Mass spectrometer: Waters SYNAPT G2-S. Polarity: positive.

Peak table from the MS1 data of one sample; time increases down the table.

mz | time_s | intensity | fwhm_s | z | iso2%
273.111 | 203 | 1.1e3 | 3 | - | -
466.170 | 203 | 8.2e2 | 3 | - | -
153.054 | 203 | 5.2e2 | 6 | - | -
344.153 | 204 | 7.6e2 | 3 | - | -
337.158 | 204 | 7.2e2 | 5 | - | -
139.039 | 204 | 6.4e2 | 9 | - | -
223.131 | 204 | 5.2e2 | 5 | - | -
307.151 | 204 | 4.2e2 | 12 | - | -
249.111 | 204 | 3.6e2 | 10 | - | -
227.175 | 205 | 1.3e3 | 4 | - | -
477.103 | 205 | 1.0e3 | 5 | - | -
230.139 | 205 | 6.6e2 | 3 | - | -
303.086 | 205 | 5.9e2 | 6 | - | -
199.180 | 205 | 5.7e2 | 4 | - | -
265.102 | 205 | 4.9e2 | 6 | - | -
293.138 | 206 | 1.3e3 | 4 | - | -
197.081 | 206 | 1.3e3 | 4 | - | -
297.146 | 206 | 1.2e3 | 21 | - | -
130.066 | 207 | 4.0e3 | 4 | - | -
193.086 | 207 | 2.1e3 | 4 | - | -
176.071 | 207 | 1.3e3 | 4 | - | -
197.117 | 207 | 8.7e2 | 4 | - | -
165.091 | 207 | 7.5e2 | 5 | - | -
198.112 | 207 | 6.7e2 | 5 | - | -
306.066 | 207 | 5.9e2 | 4 | - | -
262.110 | 207 | 5.5e2 | 5 | - | -
151.075 | 207 | 5.4e2 | 10 | - | -
329.061 | 207 | 4.5e2 | 17 | - | -
513.137 | 208 | 1.2e3 | 3 | - | -
141.091 | 208 | 1.1e3 | 4 | - | -
238.105 | 208 | 9.7e2 | 9 | - | -
358.221 | 208 | 5.8e2 | 5 | - | -
508.181 | 209 | 3.0e3 | 3 | - | -
247.133 | 209 | 1.8e3 | 5 | - | -
229.122 | 209 | 1.6e3 | 5 | - | -
315.122 | 209 | 1.2e3 | 6 | - | -
201.127 | 209 | 7.2e2 | 7 | - | -
297.111 | 209 | 6.0e2 | 5 | - | -
191.145 | 209 | 3.9e2 | 8 | - | -
205.122 | 209 | 3.7e2 | 28 | - | -
342.054 | 210 | 5.3e3 | 5 | - | -
234.149 | 212 | 5.8e3 | 5 | - | -
218.079 | 212 | 5.2e3 | 5 | - | -
209.117 | 212 | 3.8e3 | 5 | - | -
233.141 | 212 | 3.0e3 | 6 | - | -
173.083 | 212 | 2.7e3 | 5 | - | -
275.126 | 212 | 2.1e3 | 5 | - | -
235.133 | 212 | 2.0e3 | 6 | - | -
411.161 | 212 | 1.7e3 | 9 | 1 | -
186.091 | 212 | 1.7e3 | 6 | - | -
218.119 | 212 | 1.4e3 | 4 | - | -
195.099 | 212 | 1.3e3 | 6 | - | -
168.102 | 212 | 1.2e3 | 5 | - | -
144.081 | 212 | 1.2e3 | 8 | - | -
204.138 | 212 | 8.8e2 | 5 | - | -
181.086 | 212 | 7.6e2 | 6 | - | -
202.122 | 212 | 5.9e2 | 11 | - | -
211.065 | 212 | 5.2e2 | 7 | - | -
132.081 | 212 | 5.1e2 | 8 | - | -
205.086 | 212 | 4.7e2 | 10 | - | -
162.022 | 213 | 3.0e3 | 5 | - | -
385.183 | 213 | 1.4e3 | 6 | - | -
285.075 | 213 | 6.3e2 | 4 | - | -
356.243 | 214 | 1.3e3 | 4 | - | -
252.160 | 214 | 7.5e2 | 3 | - | -
264.124 | 214 | 4.0e2 | 15 | - | -
271.060 | 215 | 7.3e3 | 5 | 1 | -
211.169 | 215 | 7.0e3 | 4 | 1 | -
193.159 | 215 | 6.2e3 | 4 | 1 | -
425.153 | 215 | 5.3e3 | 5 | 1 | -
119.086 | 215 | 4.2e3 | 5 | - | -
369.190 | 215 | 3.3e3 | 5 | - | -
387.201 | 215 | 2.9e3 | 5 | 1 | -
541.095 | 215 | 2.2e3 | 4 | - | -
354.137 | 215 | 1.9e3 | 4 | - | -
256.155 | 215 | 1.9e3 | 4 | - | -
278.137 | 215 | 1.8e3 | 4 | - | -
404.227 | 215 | 1.8e3 | 4 | - | -
471.192 | 215 | 1.5e3 | 5 | 1 | -
431.165 | 215 | 1.4e3 | 7 | - | -
383.166 | 215 | 1.3e3 | 4 | - | -
441.119 | 215 | 1.3e3 | 5 | - | -
471.154 | 215 | 1.3e3 | 4 | - | -
105.070 | 215 | 1.0e3 | 5 | - | -
342.227 | 215 | 8.8e2 | 5 | - | -
538.181 | 215 | 7.4e2 | 5 | - | -
147.117 | 215 | 6.8e2 | 12 | - | -
145.102 | 215 | 6.4e2 | 7 | - | -
238.145 | 215 | 6.3e2 | 4 | - | -
181.122 | 215 | 5.4e2 | 7 | - | -
109.101 | 215 | 4.3e2 | 33 | - | -
319.153 | 215 | 4.3e2 | 7 | - | -
385.149 | 215 | 3.9e2 | 4 | - | -
281.135 | 215 | 3.6e2 | 9 | - | -
393.209 | 216 | 1.9e3 | 8 | - | -
440.111 | 216 | 1.8e3 | 5 | - | -
213.078 | 216 | 1.4e3 | 4 | - | -
153.092 | 216 | 1.3e3 | 6 | - | -
233.152 | 216 | 1.1e3 | 6 | - | -
135.117 | 216 | 1.1e3 | 6 | - | -
125.096 | 216 | 6.7e2 | 5 | - | -
374.252 | 216 | 4.9e2 | 4 | - | -
335.146 | 216 | 4.8e2 | 7 | - | -
301.162 | 216 | 4.5e2 | 9 | - | -
137.097 | 216 | 4.3e2 | 6 | - | -
223.094 | 216 | 4.1e2 | 4 | - | -
325.198 | 216 | 3.8e2 | 16 | - | -
369.115 | 217 | 1.1e3 | 4 | - | -
308.148 | 217 | 7.1e2 | 5 | - | -
268.154 | 217 | 5.5e2 | 4 | - | -
254.139 | 218 | 1.5e3 | 4 | - | -
179.106 | 218 | 1.2e3 | 5 | - | -
294.132 | 218 | 6.6e2 | 4 | - | -
207.065 | 218 | 6.2e2 | 6 | - | -
344.198 | 219 | 1.8e3 | 4 | - | -
337.159 | 219 | 7.3e2 | 4 | - | -
194.954 | 219 | 7.3e2 | 17 | - | -
194.118 | 219 | 6.4e2 | 12 | - | -
491.082 | 219 | 6.2e2 | 5 | - | -
225.148 | 219 | 4.4e2 | 4 | - | -
158.097 | 219 | 4.3e2 | 11 | - | -
341.218 | 220 | 1.2e3 | 4 | - | -
163.041 | 220 | 5.2e2 | 26 | - | -
165.054 | 220 | 4.2e2 | 4 | - | -
207.986 | 220 | 4.0e2 | 18 | - | -
163.076 | 221 | 4.9e2 | 9 | - | -
179.991 | 221 | 4.3e2 | 20 | - | -
372.238 | 222 | 1.7e3 | 5 | - | -
269.136 | 222 | 4.4e2 | 31 | - | -
207.102 | 223 | 6.3e2 | 9 | - | -
376.215 | 223 | 6.1e2 | 4 | - | -
221.117 | 223 | 5.9e2 | 11 | - | -
182.118 | 223 | 4.1e2 | 7 | - | -
295.187 | 223 | 3.9e2 | 12 | - | -
249.146 | 224 | 4.5e3 | 4 | 1 | -
239.139 | 224 | 3.9e3 | 4 | - | -
134.097 | 224 | 3.0e3 | 4 | - | -
176.107 | 224 | 1.8e3 | 7 | - | -
221.129 | 224 | 1.5e3 | 4 | - | -
263.139 | 224 | 1.4e3 | 4 | - | -
297.166 | 224 | 8.6e2 | 9 | - | -
173.133 | 224 | 6.1e2 | 8 | - | -
193.134 | 224 | 4.6e2 | 6 | - | -
197.129 | 224 | 4.1e2 | 5 | - | -
149.132 | 225 | 6.8e3 | 5 | - | -
153.128 | 225 | 6.8e3 | 4 | - | -
308.119 | 225 | 5.6e3 | 5 | 1 | -
206.154 | 225 | 5.6e3 | 5 | - | -
235.133 | 225 | 4.9e3 | 5 | 1 | -
195.138 | 225 | 4.6e3 | 6 | 1 | -
276.178 | 225 | 3.9e3 | 5 | - | -
118.050 | 225 | 3.8e3 | 5 | - | -
287.158 | 225 | 2.8e3 | 3 | - | -
133.101 | 225 | 2.8e3 | 6 | - | -
322.123 | 225 | 2.7e3 | 6 | - | -
294.128 | 225 | 2.6e3 | 6 | - | -
181.086 | 225 | 2.2e3 | 5 | - | -
323.182 | 225 | 1.9e3 | 5 | - | -
159.117 | 225 | 1.8e3 | 6 | - | -
148.112 | 225 | 1.7e3 | 5 | - | -
354.160 | 225 | 1.6e3 | 6 | - | -
217.122 | 225 | 1.5e3 | 6 | - | -
195.100 | 225 | 1.4e3 | 5 | - | -
267.121 | 225 | 1.4e3 | 5 | - | -
372.171 | 225 | 1.4e3 | 5 | - | -
135.081 | 225 | 1.2e3 | 6 | - | -
336.151 | 225 | 1.2e3 | 6 | - | -
368.150 | 225 | 1.2e3 | 5 | 1 | -
107.085 | 225 | 1.2e3 | 5 | - | -
383.115 | 225 | 8.2e2 | 5 | - | -
211.144 | 225 | 8.0e2 | 8 | - | -
324.089 | 225 | 7.9e2 | 6 | - | -
340.134 | 225 | 7.7e2 | 4 | - | -
119.086 | 225 | 7.5e2 | 6 | - | -
250.137 | 225 | 7.3e2 | 5 | - | -
207.138 | 225 | 7.1e2 | 7 | - | -
471.126 | 225 | 6.2e2 | 5 | - | -
291.122 | 225 | 6.0e2 | 6 | - | -
321.167 | 225 | 5.7e2 | 5 | - | -
196.100 | 225 | 5.2e2 | 5 | - | -
328.211 | 225 | 5.1e2 | 6 | - | -
118.065 | 225 | 4.7e2 | 9 | - | -
374.169 | 225 | 4.0e2 | 5 | - | -
335.150 | 225 | 3.6e2 | 7 | - | -
561.314 | 226 | 4.3e3 | 4 | - | -
253.142 | 226 | 1.9e3 | 7 | - | -
278.133 | 226 | 1.9e3 | 5 | - | -
311.143 | 226 | 1.5e3 | 5 | - | -
151.112 | 226 | 1.4e3 | 6 | - | -
273.112 | 226 | 1.3e3 | 5 | - | -
466.169 | 226 | 1.3e3 | 5 | - | -
210.110 | 226 | 1.2e3 | 6 | - | -
193.122 | 226 | 1.2e3 | 5 | - | -
189.127 | 226 | 1.0e3 | 6 | - | -
312.139 | 226 | 8.8e2 | 6 | - | -
275.125 | 226 | 7.7e2 | 6 | - | -
131.086 | 226 | 5.7e2 | 5 | - | -
416.264 | 226 | 5.6e2 | 6 | - | -
356.155 | 226 | 5.2e2 | 5 | - | -
232.092 | 226 | 4.7e2 | 5 | - | -
